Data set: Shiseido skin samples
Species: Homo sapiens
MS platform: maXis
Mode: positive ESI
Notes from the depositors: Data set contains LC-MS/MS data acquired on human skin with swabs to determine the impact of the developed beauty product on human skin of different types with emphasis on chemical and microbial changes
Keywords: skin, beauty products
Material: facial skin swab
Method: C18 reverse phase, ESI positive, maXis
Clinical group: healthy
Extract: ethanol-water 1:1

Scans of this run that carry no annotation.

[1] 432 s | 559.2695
[172.028=65 185.115=42 227.068=52 239.236=49 263.196=42 265.107=40 280.154=54 283.181=62 299.212=54 307.158=37 317.193=37 402.226=53 479.338=40 479.397=100 480.413=65 498.422=47 499.557=53 530.293=73 543.407=60 553.385=38 557.349=57 557.449=47]

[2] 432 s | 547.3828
[91.041=8 165.093=9 217.094=9 236.900=9 248.942=8 293.173=20 294.184=13 300.844=8 310.932=11 311.189=86 311.886=11 312.186=16 312.877=8 323.241=8 329.199=100 340.135=11 487.304=10 512.149=15 528.003=8 529.196=10 545.394=52 545.435=14]

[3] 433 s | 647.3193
[167.130=11 191.016=11 218.195=13 221.134=9 239.147=8 242.195=9 271.158=12 283.171=12 321.095=8 323.143=9 347.229=11 363.302=13 371.236=8 447.283=11 455.269=9 477.317=13 527.238=10 527.387=100 528.390=13 545.961=9 569.338=11 645.013=8]

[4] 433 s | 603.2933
[107.084=23 200.941=28 213.039=29 288.950=22 323.251=24 327.126=25 353.155=33 375.706=24 420.823=23 440.058=28 453.111=30 479.233=37 483.366=59 484.366=25 506.200=24 523.424=100 559.769=30 591.332=31 600.093=27 600.294=21 601.354=25 601.447=23]

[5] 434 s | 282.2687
[97.102=98 100.073=69 165.156=16 198.188=22 220.972=80 265.247=55 266.259=75 271.935=100]

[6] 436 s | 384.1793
[127.024=14 200.125=55 207.084=55 227.187=18 233.066=61 272.068=100 273.063=41 275.887=59 291.089=53 314.898=11 323.202=35 329.231=43 342.061=41 345.219=13 363.784=56 366.078=65 366.885=11 375.206=8 382.281=49]

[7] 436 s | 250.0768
[97.989=11 105.030=29 176.059=8 179.086=10 190.045=7 203.075=7 203.097=11 204.081=36 227.048=13 232.076=100 233.081=19 241.102=12]

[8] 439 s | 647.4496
[89.058=80 149.131=56 237.162=71 266.162=55 311.296=86 317.065=51 396.160=80 407.202=78 415.146=100 437.994=61 450.303=52 454.949=49 519.259=74 527.379=57 528.384=50 533.662=76 576.354=51 626.883=51 639.137=57 639.362=55 643.909=52 644.391=50]

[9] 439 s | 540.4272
[87.078=44 125.100=30 141.956=38 149.022=38 225.081=29 283.256=31 285.270=53 291.231=31 317.190=28 319.285=50 393.204=28 441.255=35 481.336=31 483.335=45 495.348=30 497.286=32 507.487=30 519.005=44 523.426=100 523.508=27 524.415=84 538.667=44]

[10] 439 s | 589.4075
[101.061=78 173.093=60 231.105=64 234.086=53 305.239=65 307.258=50 311.181=74 311.290=90 317.172=54 339.009=68 393.836=71 415.233=59 432.989=90 436.853=72 438.214=88 447.134=52 466.331=77 520.268=58 566.867=57 570.016=64 586.699=100 587.418=51]

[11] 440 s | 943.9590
[81.068=57 234.066=80 329.247=70 421.293=69 453.318=42 519.338=56 528.798=66 572.340=67 587.249=76 623.815=76 635.331=85 788.678=53 804.922=56 840.086=61 845.019=54 894.956=100 897.217=76 897.624=54 907.306=56 921.550=60 940.626=53 941.615=54]

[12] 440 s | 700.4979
[103.080=6 136.097=7 171.140=5 217.112=5 255.231=100 256.234=14 309.283=7 350.982=6 366.164=7 369.245=6 371.220=5 393.319=5 435.272=5 438.252=5 466.986=6 528.390=5 602.714=5 623.885=8 661.078=5 665.448=8 667.400=6 698.485=6]
